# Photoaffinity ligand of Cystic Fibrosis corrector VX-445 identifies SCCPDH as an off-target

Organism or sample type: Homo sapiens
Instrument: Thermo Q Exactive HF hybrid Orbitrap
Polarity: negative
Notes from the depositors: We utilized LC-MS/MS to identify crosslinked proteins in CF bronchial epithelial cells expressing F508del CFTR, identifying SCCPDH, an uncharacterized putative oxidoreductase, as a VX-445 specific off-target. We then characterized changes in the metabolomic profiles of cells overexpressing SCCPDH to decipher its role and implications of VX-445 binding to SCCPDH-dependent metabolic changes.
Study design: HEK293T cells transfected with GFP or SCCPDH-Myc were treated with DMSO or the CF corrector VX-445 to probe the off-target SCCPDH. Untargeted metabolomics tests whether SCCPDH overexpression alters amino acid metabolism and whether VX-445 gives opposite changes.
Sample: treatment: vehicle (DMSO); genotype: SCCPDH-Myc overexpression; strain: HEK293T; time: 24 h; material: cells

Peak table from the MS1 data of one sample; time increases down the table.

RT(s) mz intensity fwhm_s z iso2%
87 746.515 4.0e4 4 - -
87 762.567 3.5e4 6 - -
87 155.873 1.4e5 4 - -
87 127.076 2.9e4 9 - -
87 694.431 2.8e4 3 - -
87 527.034 2.8e4 18 - -
88 776.546 1.8e5 4 1 14
88 802.562 1.1e5 4 1 -
88 750.530 4.6e4 4 - -
88 157.872 4.5e4 4 - -
88 513.019 3.9e4 4 - -
88 748.530 3.8e4 4 1 -
88 688.494 2.6e4 4 - -
88 506.289 1.6e5 3 1 -
88 797.606 1.0e5 5 1 -
88 463.022 6.2e4 4 - -
88 552.274 5.1e4 4 - -
88 714.509 4.2e4 4 1 -
88 371.059 3.8e4 3 - -
88 495.029 3.7e4 6 - -
88 229.108 3.6e4 10 - -
88 526.352 3.1e4 4 - -
88 545.025 2.7e4 20 - -
88 523.023 2.4e4 6 - -
88 297.008 2.1e4 2 - -
88 373.111 2.1e4 3 - -
88 572.384 7.0e4 3 - -
88 528.273 6.6e4 3 1 -
88 199.170 6.2e4 3 - -
88 241.072 5.3e4 4 - -
88 364.995 5.1e4 3 - -
88 483.152 4.8e4 3 - -
88 136.862 4.1e4 2 - -
88 436.283 2.6e4 3 - -
88 568.326 2.4e4 3 - -
88 541.014 2.4e4 12 - -
88 748.515 2.3e4 4 - -
88 212.882 2.2e4 2 - -
88 555.029 2.2e4 11 - -
88 485.338 2.3e5 3 1 -
88 540.331 1.4e5 3 1 -
88 566.347 9.6e4 3 1 -
88 207.012 9.1e4 3 - -
88 391.289 8.0e4 3 1 -
88 186.113 6.8e4 3 - -
88 93.034 6.1e4 9 - -
88 449.007 6.0e4 5 - -
88 226.978 5.4e4 2 - -
88 478.258 5.2e4 3 - -
88 478.294 5.2e4 4 1 -
88 594.342 5.0e4 3 1 -
88 459.011 3.9e4 4 - -
88 287.084 3.3e4 3 - -
88 477.001 3.2e4 4 - -
88 790.562 3.0e4 4 - -
88 285.126 2.9e4 3 - -
88 444.995 2.7e4 4 - -
88 409.272 2.6e4 3 - -
88 774.529 2.6e4 4 - -
88 531.010 2.6e4 17 - -
88 213.076 2.5e4 17 - -
88 221.800 2.5e4 2 - -
88 530.289 2.4e4 3 - -
88 782.640 2.2e4 3 - -
88 409.236 2.2e4 3 - -
89 115.076 6.2e4 4 - -
89 509.288 5.0e4 3 - -
89 210.884 4.1e4 3 - -
89 747.567 3.5e4 4 1 -
89 477.038 3.3e4 4 - -
89 554.289 3.2e4 3 - -
89 511.183 3.1e4 3 - -
89 377.008 3.0e4 5 - -
89 249.078 3.0e4 3 - -
89 379.004 2.9e4 5 - -
89 499.004 2.9e4 7 - -
89 173.046 2.7e4 3 - -
89 447.011 2.6e4 7 - -
89 434.991 2.5e4 3 - -
89 147.121 2.5e4 2 - -
89 509.008 2.5e4 6 - -
89 391.116 2.4e4 3 - -
89 415.005 2.3e4 5 - -
89 566.311 2.2e4 3 - -
89 159.066 1.9e5 6 - -
89 417.000 5.9e4 4 - -
89 538.315 4.9e4 3 1 -
89 480.310 3.6e4 3 - -
89 427.005 3.4e4 4 - -
89 123.901 2.9e4 3 - -
89 397.013 2.2e4 4 - -
89 403.122 2.1e4 2 - -
89 132.867 1.8e5 9 - -
89 137.024 1.6e5 11 - -
89 134.864 1.1e5 8 - -
89 134.865 7.4e4 6 - -
89 431.016 6.4e4 4 - -
89 224.803 5.6e4 2 - -
89 568.363 4.7e4 3 - -
89 481.013 4.6e4 7 - -
89 491.017 3.3e4 4 - -
89 452.278 3.0e4 3 - -
89 363.029 2.6e4 8 - -
89 409.014 2.6e4 4 - -
89 395.035 2.5e4 6 - -
89 465.001 2.5e4 4 - -
89 473.026 2.5e4 8 - -
89 399.010 9.4e4 4 - -
89 367.003 7.2e4 5 - -
89 171.066 5.7e4 10 - -
89 136.862 4.9e4 3 - -
89 445.032 4.7e4 4 - -
89 171.011 4.0e4 4 - -
89 362.993 2.9e4 3 - -
89 350.992 2.8e4 3 - -
89 302.991 2.8e4 8 - -
89 382.999 2.7e4 3 - -
89 346.997 2.7e4 6 - -
89 411.010 2.6e4 10 - -
89 226.801 2.6e4 3 - -
89 185.027 2.5e4 3 - -
89 441.020 2.5e4 5 - -
89 427.041 2.4e4 6 - -
89 522.284 2.2e4 3 - -
90 381.019 5.9e4 5 - -
90 384.994 4.5e4 4 - -
90 524.300 4.4e4 4 - -
90 199.007 4.0e4 3 - -
90 126.904 3.9e4 7 - -
90 394.999 3.6e4 4 - -
90 597.305 3.1e4 4 - -
90 599.321 9.2e4 4 1 -
90 413.025 4.8e4 5 - -
90 349.013 5.0e4 8 - -
90 115.039 4.8e4 7 - -
90 307.112 4.1e4 4 - -
90 127.000 2.6e4 11 - -
90 334.997 4.7e4 6 - -
90 352.988 3.4e4 6 - -
90 220.987 2.8e4 5 - -
92 201.076 7.3e4 10 - -
93 173.926 3.2e4 11 - -
93 145.086 3.6e4 11 - -
93 165.019 1.3e5 10 - -
93 121.029 4.7e4 11 - -
93 162.838 2.9e4 4 - -
94 99.926 2.1e4 24 - -
94 160.841 2.7e4 5 - -
95 106.040 7.4e4 1 - -
95 100.933 8.7e4 50 - -
95 145.050 2.1e5 6 1 -
95 115.920 3.3e4 13 - -
95 101.060 2.6e4 6 - -
96 143.071 8.5e4 7 - -
96 157.050 3.8e4 6 - -
96 98.025 2.2e4 4 - -
98 483.008 3.4e4 43 - -
98 417.017 2.7e4 58 - -
99 241.989 3.4e4 4 - -
99 212.998 2.1e4 8 - -
99 99.045 2.2e4 7 - -
99 469.029 3.5e4 54 - -
99 174.998 2.2e4 25 - -
100 117.055 1.7e5 4 1 -
100 106.041 7.9e4 1 - -
100 419.032 3.7e4 31 - -
100 403.021 2.3e4 25 - -
100 583.039 2.2e4 28 - -
100 131.071 1.7e5 8 - -
100 101.024 1.6e5 4 - -
100 353.004 3.3e4 47 - -
100 367.019 2.2e4 23 - -
100 830.594 1.1e5 12 1 -
100 497.024 3.2e4 34 - -
101 305.023 4.2e4 22 - -
101 224.995 2.2e4 29 - -
101 186.998 3.7e4 51 - -
101 726.546 2.7e4 8 1 -
101 688.494 2.1e4 7 - -
101 387.026 4.5e4 26 - -
101 395.014 2.5e4 18 - -
102 742.541 1.1e5 7 1 -
102 806.584 3.7e4 12 - -
102 385.010 2.8e4 50 - -
102 714.509 2.6e4 6 - -
102 245.103 1.3e5 6 - -
102 164.035 4.3e4 6 - -
102 700.530 6.6e4 7 - -
102 106.040 1.3e5 1 - -
102 791.602 2.6e4 16 - -
103 337.029 4.2e4 25 - -
103 579.028 2.7e4 27 - -
103 287.012 2.4e4 27 - -
103 202.993 3.1e4 33 - -
103 246.106 2.2e4 5 - -
103 716.525 1.2e5 6 1 11
103 73.029 6.7e4 4 - -
103 215.092 3.7e4 7 - -
103 701.533 3.2e4 8 - -
103 750.530 3.2e4 8 1 -
